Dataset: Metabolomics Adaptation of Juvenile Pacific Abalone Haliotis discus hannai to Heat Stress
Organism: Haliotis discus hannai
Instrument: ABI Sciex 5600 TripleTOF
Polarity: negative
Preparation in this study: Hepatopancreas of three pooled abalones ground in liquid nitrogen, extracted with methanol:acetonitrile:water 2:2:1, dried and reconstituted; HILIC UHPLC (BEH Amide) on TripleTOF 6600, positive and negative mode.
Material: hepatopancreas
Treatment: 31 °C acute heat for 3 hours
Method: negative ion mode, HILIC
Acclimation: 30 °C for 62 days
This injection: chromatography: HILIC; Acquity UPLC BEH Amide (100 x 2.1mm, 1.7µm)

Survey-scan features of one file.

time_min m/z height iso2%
1.00 232.973 5.5e3 -
1.00 273.078 4.2e3 -
1.00 220.039 4.2e3 -
1.00 319.896 3.9e3 -
1.00 305.101 3.6e3 -
1.00 373.236 3.1e3 -
1.00 250.125 2.7e3 -
1.00 400.056 2.6e3 -
1.00 394.098 2.6e3 -
1.00 398.091 2.3e3 -
1.00 222.774 2.2e3 -
1.01 194.022 1.6e5 -
1.01 296.073 2.6e4 -
1.01 230.059 1.9e4 -
1.01 301.901 1.5e4 -
1.01 414.068 7.6e3 -
1.01 412.074 6.5e3 -
1.01 434.280 4.6e3 -
1.01 395.267 4.0e3 -
1.01 315.098 3.3e3 -
1.01 297.934 3.1e3 -
1.01 290.123 2.9e3 -
1.01 118.973 2.1e3 -
1.02 257.009 2.0e4 -
1.02 85.032 9.8e3 -
1.02 360.073 8.5e3 -
1.02 196.018 8.1e3 -
1.02 414.071 7.0e3 -
1.02 278.062 5.9e3 -
1.02 221.092 5.2e3 -
1.02 380.078 4.6e3 -
1.02 148.046 3.5e3 -
1.02 205.044 3.1e3 -
1.02 303.175 2.8e3 -
1.02 396.094 2.6e3 -
1.03 204.043 3.1e4 -
1.03 281.114 2.8e4 -
1.03 208.038 4.4e3 -
1.03 393.128 3.1e3 -
1.03 462.212 3.1e3 -
